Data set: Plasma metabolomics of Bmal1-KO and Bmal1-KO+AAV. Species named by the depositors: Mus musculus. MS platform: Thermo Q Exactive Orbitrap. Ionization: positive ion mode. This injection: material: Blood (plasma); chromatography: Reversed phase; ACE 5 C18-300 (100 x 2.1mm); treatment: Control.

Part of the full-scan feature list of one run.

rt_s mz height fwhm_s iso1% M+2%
53 83.050 2.0e5 4 - -
53 131.533 1.8e5 3 - -
53 167.106 1.4e5 5 - -
53 135.080 1.2e5 4 - -
53 117.102 1.1e5 2 - -
54 85.029 9.9e5 2 - -
54 150.997 8.7e5 2 - -
54 87.044 7.4e5 9 - -
54 111.044 4.9e5 4 - -
54 182.102 4.6e5 3 - -
54 277.089 4.2e5 3 - -
54 182.048 2.7e5 2 - -
54 156.026 2.7e5 3 - -
54 307.099 1.5e5 2 - -
54 103.076 1.4e5 8 - -
54 249.027 1.3e5 2 - -
54 123.080 1.3e5 2 - -
54 105.034 1.2e5 5 - -
54 178.008 1.2e5 1 - -
54 231.010 5.6e5 4 - -
54 264.999 1.9e5 3 - -
54 293.062 1.8e5 3 - -
54 176.008 1.8e5 2 - -
54 166.971 1.8e5 2 - -
54 106.050 1.2e5 3 - -
54 134.045 1.1e5 3 - -
54 160.034 1.1e6 2 8 -
54 117.068 8.5e5 2 - -
54 252.992 2.2e5 3 - -
54 195.023 1.6e5 3 - -
54 217.992 1.3e5 2 - -
54 494.840 1.3e5 2 - -
54 137.081 1.2e5 3 - -
54 181.008 1.1e5 3 - -
54 119.070 1.1e5 2 - -
55 154.026 7.2e5 2 - -
55 109.065 1.2e5 7 - -
55 165.090 1.2e5 3 - -
55 85.029 9.6e5 1 - -
55 134.027 5.1e5 2 - -
55 104.080 2.9e5 1 - -
55 124.075 2.1e5 2 - -
55 112.051 2.0e5 2 - -
55 300.107 1.4e5 3 - -
55 120.987 4.6e5 2 - -
55 127.075 2.2e5 10 - -
55 136.021 1.4e5 8 - -
55 233.025 1.3e5 3 - -
55 133.049 1.2e5 3 - -
55 273.047 8.8e5 1 8 8
55 129.091 3.0e5 10 - -
55 211.043 2.6e5 2 - -
55 207.174 1.1e5 2 - -
55 380.921 1.1e5 4 - -
56 257.073 7.1e5 2 - -
56 171.051 1.7e5 2 - -
56 85.029 1.1e6 2 - -
56 172.956 2.8e5 4 - -
56 381.077 1.2e5 2 - -
56 325.111 1.2e5 4 - -
56 365.104 7.7e5 2 15 -
56 198.097 5.7e5 7 - -
56 265.022 1.9e5 5 - -
56 135.117 1.3e5 3 - -
56 423.063 1.1e5 2 - -
56 131.930 3.0e5 4 - -
56 139.531 2.5e5 5 - -
56 280.994 2.3e5 4 - -
56 270.965 1.7e5 4 - -
57 148.096 5.4e5 2 - -
57 219.097 4.0e5 5 - -
57 149.940 1.9e5 5 - -
57 143.106 3.6e5 330 - -
57 91.054 3.4e5 7 - -
57 212.017 2.7e5 2 - -
57 125.096 2.5e5 12 - -
57 175.071 2.4e5 3 - -
57 319.003 2.0e5 2 - -
57 141.090 1.8e5 7 - -
57 130.966 1.5e5 4 - -
57 153.054 1.5e5 5 - -
57 143.142 1.1e5 4 - -
57 176.040 1.1e6 2 - -
57 184.057 5.1e5 2 - -
57 157.077 4.8e5 2 - -
57 192.014 3.6e5 2 - -
57 277.019 3.2e5 2 - -
57 252.174 2.5e5 3 - -
57 254.149 2.3e5 2 - -
57 180.086 2.3e5 6 - -
57 173.051 2.2e5 2 - -
57 152.021 1.9e5 2 - -
57 125.060 1.6e5 10 - -
57 97.065 1.4e5 2 - -
57 106.086 1.2e5 1 - -
57 441.107 1.2e5 2 - -
57 261.045 7.3e5 2 11 -
57 158.961 3.3e5 6 - -
57 206.039 2.0e5 2 - -
57 307.109 1.6e5 1 - -
57 519.100 1.6e5 2 - -
57 141.127 1.4e5 6 - -
57 97.101 1.3e5 3 - -
57 278.080 1.2e5 2 - -
57 139.963 1.1e5 4 - -
57 119.016 7.9e5 2 - -
57 285.127 4.3e5 1 - -
57 87.079 2.5e5 2 - -
57 231.097 1.8e5 2 - -
57 171.137 1.6e5 10 - -
58 255.037 6.0e5 2 - -
58 72.056 4.1e5 2 - -
58 361.018 3.2e5 2 - -
58 90.526 2.9e5 4 - -
58 389.972 2.1e5 2 - -
58 383.964 1.8e5 1 - -
58 185.041 1.7e5 2 - -
58 128.070 1.7e5 3 - -
58 344.012 1.2e5 2 - -
58 199.070 1.1e5 3 - -
58 98.058 1.1e5 2 - -
58 477.078 1.1e5 1 - -
58 367.990 6.4e5 2 - -
58 375.017 3.4e5 1 - -
58 448.124 1.9e5 1 - -
58 468.130 1.6e5 1 - -
58 533.129 1.3e5 2 - -
58 353.034 8.8e5 2 - -
58 266.164 6.6e5 1 - -
58 359.043 6.1e5 2 - -
58 115.050 2.1e5 2 - -
58 139.038 1.7e5 7 - -
58 171.076 1.3e5 2 - -
58 302.017 1.1e5 1 - -
58 109.101 3.7e5 330 - -
58 117.055 2.9e5 12 - -
58 157.046 1.4e5 2 - -
58 91.059 1.3e5 2 - -
58 349.016 2.2e5 2 - -
58 210.163 2.1e5 1 - -
58 184.985 1.6e5 4 - -
58 183.101 1.5e5 5 - -
58 139.075 1.5e5 10 - -
58 279.157 1.3e5 1 - -
58 445.117 1.3e5 2 - -
58 629.150 9.0e5 4 - -
58 424.166 6.6e5 2 - -
58 205.118 3.4e5 3 - -
58 660.079 1.6e5 2 - -
58 610.148 1.5e5 2 - -
58 651.132 1.5e5 2 - -
58 923.212 1.2e5 2 - -
58 187.107 1.2e5 2 - -
58 107.086 1.2e5 2 - -
59 245.135 8.6e5 1 9 -
59 189.134 7.1e5 2 - -
59 638.097 3.8e5 4 - -
59 231.145 3.5e5 2 - -
59 276.190 1.3e5 2 - -
59 276.118 7.3e5 3 - -
59 631.125 1.8e5 2 - -
59 211.068 1.3e5 3 - -
59 292.112 7.1e5 3 - -
59 269.125 5.6e5 2 - -
59 645.123 2.9e5 2 - -
59 630.153 1.8e5 2 - -
59 223.063 1.3e5 14 - -
59 902.235 1.3e5 2 - -
59 117.085 8.5e5 2 - -
59 609.146 6.2e5 3 - -
59 347.015 5.3e5 12 - -
59 115.063 4.8e5 2 - -
59 173.128 2.2e5 2 - -
59 152.070 1.8e5 1 - -
59 931.188 1.8e5 3 - -
59 279.119 3.0e5 3 - -
59 86.060 2.1e5 2 - -
60 132.102 8.0e5 1 - -
60 213.123 7.9e5 2 - -
60 406.154 3.1e5 1 - -
60 314.095 2.0e5 2 - -
60 297.107 1.7e5 2 - -
60 901.234 3.1e5 2 - -
60 639.104 2.6e5 5 - -
60 133.069 2.0e5 1 - -
60 145.122 2.7e5 21 - -
60 237.097 4.3e5 6 - -
60 921.240 2.3e5 3 - -
60 123.594 1.4e5 1 - -
61 121.050 2.8e5 2 - -
61 163.110 8.5e5 3 - -
61 75.044 3.5e5 4 - -
61 88.039 6.4e5 7 - -
61 355.012 5.1e5 4 - -
61 145.097 3.3e5 5 - -
61 623.134 2.0e5 3 - -
61 85.029 5.9e5 2 - -
61 930.184 3.3e5 4 - -
61 647.098 2.1e5 2 - -
61 279.190 2.0e5 3 - -
